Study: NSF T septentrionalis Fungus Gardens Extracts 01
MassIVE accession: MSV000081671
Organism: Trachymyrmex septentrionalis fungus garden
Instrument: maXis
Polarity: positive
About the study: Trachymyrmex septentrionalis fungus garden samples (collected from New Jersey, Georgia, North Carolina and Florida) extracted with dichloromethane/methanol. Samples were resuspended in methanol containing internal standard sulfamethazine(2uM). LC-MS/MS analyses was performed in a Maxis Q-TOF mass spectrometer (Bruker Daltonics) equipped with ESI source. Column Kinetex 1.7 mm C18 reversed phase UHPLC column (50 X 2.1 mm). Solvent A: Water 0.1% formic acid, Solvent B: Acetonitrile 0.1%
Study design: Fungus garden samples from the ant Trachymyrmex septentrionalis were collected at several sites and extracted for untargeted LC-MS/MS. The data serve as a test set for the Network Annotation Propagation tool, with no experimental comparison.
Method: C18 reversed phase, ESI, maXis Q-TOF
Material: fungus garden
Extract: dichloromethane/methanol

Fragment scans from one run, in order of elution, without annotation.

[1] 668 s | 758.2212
{"peak_list": [[221.0859, 265], [225.0441, 230], [227.0400, 154], [239.0938, 542], [281.0518, 362], [299.0626, 999], [300.0619, 279], [301.0541, 198], [341.0140, 604], [342.0168, 221], [344.9823, 236], [355.0699, 417], [359.0287, 799], [415.0378, 473], [416.0347, 238], [429.0956, 195], [474.9917, 166], [503.1132, 205]]}

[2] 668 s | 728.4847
{"peak_list": [[173.1406, 53], [212.1048, 35], [217.1044, 46], [227.1089, 41], [289.1239, 34], [304.2295, 44], [409.2724, 41], [449.2724, 35], [455.2149, 41], [596.3825, 48], [643.4416, 43], [670.8096, 45], [684.4333, 35], [708.5234, 55], [713.5378, 35], [725.4473, 65], [725.6956, 40], [728.4834, 999]]}

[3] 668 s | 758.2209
{"peak_list": [[225.0478, 193], [239.0961, 293], [281.0527, 332], [299.0609, 999], [300.0623, 257], [301.0624, 105], [341.0183, 312], [342.0171, 118], [344.9778, 129], [355.0680, 323], [356.0709, 162], [359.0278, 400], [360.0301, 127], [361.0253, 165], [415.0324, 419], [416.0347, 177], [429.0898, 145], [475.0197, 112]]}

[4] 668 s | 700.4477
{"peak_list": [[215.0574, 61], [327.0768, 93], [359.0359, 61], [431.1400, 202], [453.2168, 299], [479.2366, 118], [557.2790, 597], [558.2859, 286], [579.3565, 242], [580.3638, 127], [605.3738, 158], [606.3758, 89], [683.4205, 999], [683.4863, 77], [684.4267, 505], [685.4347, 130], [686.4266, 67], [698.4355, 69]]}

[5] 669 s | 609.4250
{"peak_list": [[221.0809, 147], [239.0966, 211], [240.0918, 247], [266.9988, 253], [268.9766, 160], [269.9769, 119], [285.0113, 438], [299.0598, 237], [300.0614, 146], [310.3098, 132], [355.0700, 608], [356.0723, 318], [357.0656, 163], [400.9861, 239], [401.9825, 208], [415.0331, 148], [417.0398, 164], [609.4238, 999]]}

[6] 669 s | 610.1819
{"peak_list": [[221.0834, 128], [223.0842, 72], [239.0942, 310], [266.9980, 103], [268.9782, 118], [281.0488, 160], [285.0084, 533], [286.0074, 72], [299.0605, 412], [300.0593, 97], [303.0261, 87], [344.9754, 83], [355.0685, 999], [356.0724, 347], [357.0648, 179], [400.9858, 257], [415.0371, 161], [418.9931, 184]]}

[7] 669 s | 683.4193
{"peak_list": [[201.0646, 200], [202.1724, 226], [327.0839, 341], [353.0932, 548], [384.3317, 211], [431.1430, 226], [453.2210, 999], [454.2201, 235], [479.2327, 786], [551.3270, 226], [552.3322, 257], [557.2822, 740], [579.3569, 915], [580.3574, 312], [605.3613, 233], [606.3875, 473], [607.3967, 358], [683.4145, 582]]}

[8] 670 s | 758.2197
{"peak_list": [[221.0838, 139], [225.0420, 209], [239.0949, 215], [281.0515, 226], [282.0526, 83], [285.0135, 110], [299.0607, 999], [300.0644, 176], [301.0586, 100], [341.0179, 282], [355.0707, 396], [359.0277, 474], [360.0246, 125], [415.0364, 379], [416.0359, 168], [417.0311, 103], [429.0855, 191], [430.0827, 79]]}

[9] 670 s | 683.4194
{"peak_list": [[241.0694, 181], [281.2641, 159], [327.0796, 821], [328.0870, 168], [353.0947, 286], [354.1055, 219], [370.3177, 165], [431.1549, 349], [453.2227, 865], [479.2372, 693], [485.3738, 176], [551.3326, 375], [557.2840, 539], [579.3603, 999], [605.3729, 640], [606.3754, 176], [607.3874, 373], [683.4201, 820]]}

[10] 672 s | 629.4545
{"peak_list": [[167.9987, 182], [217.1035, 138], [222.0419, 169], [225.0567, 129], [255.2358, 131], [265.1974, 253], [299.0656, 169], [309.1229, 149], [355.0558, 131], [394.3327, 129], [401.2804, 135], [449.2789, 147], [563.4719, 169], [563.5552, 135], [615.2000, 151], [627.3641, 131], [627.4359, 288], [629.4511, 999]]}

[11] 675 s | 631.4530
{"peak_list": [[225.0409, 165], [226.9659, 170], [266.2004, 124], [353.3048, 128], [355.0715, 95], [448.2953, 126], [459.2271, 97], [460.2679, 165], [492.7204, 66], [494.3886, 85], [509.2781, 83], [561.3035, 99], [563.4658, 660], [564.4642, 649], [589.4309, 134], [612.5070, 153], [628.5617, 99], [629.4476, 999]]}

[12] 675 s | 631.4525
{"peak_list": [[231.0832, 141], [265.1964, 153], [267.0039, 160], [299.0630, 124], [356.0775, 143], [449.3004, 115], [509.2865, 140], [524.9932, 143], [527.9711, 117], [563.4650, 999], [564.4626, 494], [565.4663, 200], [589.4432, 165], [603.6718, 136], [604.4139, 172], [629.0829, 136], [629.4473, 718], [629.5449, 112]]}
